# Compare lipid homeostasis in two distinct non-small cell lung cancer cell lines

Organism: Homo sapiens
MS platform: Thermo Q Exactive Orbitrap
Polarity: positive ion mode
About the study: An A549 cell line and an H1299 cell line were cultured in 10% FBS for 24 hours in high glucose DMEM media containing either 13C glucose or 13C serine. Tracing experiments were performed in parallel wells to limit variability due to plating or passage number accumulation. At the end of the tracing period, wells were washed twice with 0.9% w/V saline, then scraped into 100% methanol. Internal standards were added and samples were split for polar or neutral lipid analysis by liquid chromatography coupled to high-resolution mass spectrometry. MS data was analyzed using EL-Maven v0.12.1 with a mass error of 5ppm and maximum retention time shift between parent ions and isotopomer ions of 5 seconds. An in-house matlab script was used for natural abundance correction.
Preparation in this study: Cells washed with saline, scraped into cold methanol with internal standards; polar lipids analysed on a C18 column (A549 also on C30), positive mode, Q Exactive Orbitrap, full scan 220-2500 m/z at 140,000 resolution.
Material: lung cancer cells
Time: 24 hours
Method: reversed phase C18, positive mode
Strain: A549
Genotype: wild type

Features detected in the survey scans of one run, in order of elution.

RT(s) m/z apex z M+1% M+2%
274 228.1958 8.1e5 1 13 -
275 652.3178 1.7e6 1 31 8
275 214.0897 2.9e5 - - -
275 502.1928 3.0e5 - - -
278 448.2177 2.8e5 - - -
278 381.3109 2.7e5 1 25 -
280 453.3685 7.3e5 1 29 -
280 493.3611 4.8e5 1 25 -
281 738.3547 1.9e6 1 35 9
282 250.1777 5.8e5 1 15 -
282 516.2085 1.9e6 1 27 -
283 521.1638 4.3e5 - - -
283 543.1458 3.1e5 - - -
284 219.1744 2.6e5 1 18 -
286 348.3259 4.4e5 1 26 -
286 376.2592 7.9e5 1 20 -
286 449.1488 5.9e5 1 20 -
287 824.3917 1.8e6 1 40 13
289 387.1798 2.8e5 - - -
292 910.4286 2.4e6 1 46 15
295 246.1521 3.0e5 1 11 -
296 281.1721 5.7e5 1 14 -
298 283.1666 3.6e5 1 15 -
299 316.1881 3.0e5 1 19 -
299 276.1957 2.2e5 - - -
301 254.9940 2.2e5 - - -
302 352.9837 4.7e5 1 13 -
302 348.9898 1.6e6 1 10 94
302 331.0017 1.3e6 1 11 -
303 251.0000 2.0e6 1 7 66
310 332.1490 1.1e6 1 20 -
310 353.0781 4.1e5 1 24 -
311 357.2785 3.3e5 1 32 -
318 690.5004 2.4e5 - - -
319 468.3685 2.8e5 1 28 -
321 646.4741 3.6e5 - - -
321 355.0698 2.3e5 1 28 -
322 602.4477 4.5e5 1 31 11
324 558.4213 5.6e5 1 32 -
324 311.1262 1.1e6 1 13 -
324 387.1926 5.6e5 1 22 -
324 409.1751 2.9e5 1 20 -
325 431.0756 2.4e5 1 17 -
326 365.2772 2.0e6 1 19 3
326 343.2953 1.9e6 1 19 2
326 240.2322 1.4e6 1 16 -
326 514.3951 6.2e5 1 31 6
326 594.1608 4.2e5 1 32 10
329 321.1494 3.0e5 1 17 -
329 343.1313 2.1e6 1 17 4
329 470.3688 6.5e5 1 23 -
329 463.0808 4.5e5 1 20 9
329 401.0899 3.1e5 1 18 37
329 663.2740 2.4e5 1 40 -
329 249.1825 1.5e6 1 15 -
329 209.1901 8.8e5 1 15 -
329 485.0635 2.5e5 1 37 -
330 704.5155 2.6e5 1 35 -
331 338.2664 1.4e6 1 18 -
331 426.3424 4.9e5 1 24 -
331 298.2739 3.6e5 1 22 -
332 321.2404 6.2e5 1 20 -
332 293.2087 5.7e5 1 17 -
332 261.1281 5.1e5 1 12 -
332 303.2315 3.7e5 1 26 -
332 660.4894 3.5e5 1 34 -
335 337.0747 8.1e5 1 21 14
335 616.4628 4.9e5 1 32 -
335 227.0222 3.9e5 - - -
337 327.0777 1.9e6 1 19 2
338 572.4366 6.8e5 1 30 8
338 207.0322 5.6e5 - - -
340 301.2844 4.4e5 1 19 -
340 470.8407 3.0e5 - - -
340 449.9112 2.4e5 - - -
341 456.8635 3.2e6 1 9 22
341 318.9217 1.4e6 1 7 -
341 528.4101 7.6e5 1 28 8
341 240.2319 5.2e5 1 13 -
341 556.4411 2.7e5 1 30 -
341 884.5936 2.5e5 1 52 -
341 447.9143 2.4e5 - - -
341 320.9187 1.8e6 - - -
341 331.1875 1.0e6 1 20 -
341 322.9158 8.6e5 1 8 23
341 512.4153 3.7e5 1 29 -
341 468.8435 3.6e5 - - -
341 221.1171 2.4e5 - - -
342 291.1950 1.2e6 1 20 -
342 840.5676 4.0e5 1 60 15
342 468.3889 3.9e5 1 27 -
342 325.1415 3.8e5 1 14 -
342 424.3628 3.7e5 1 27 -
342 407.3362 2.2e5 1 31 -
342 277.1795 7.8e5 1 21 -
342 484.3838 7.4e5 1 25 -
342 449.1485 3.7e5 1 21 -
342 363.3100 3.4e5 1 23 -
342 299.1612 3.3e5 1 18 -
342 380.3364 2.6e5 - - -
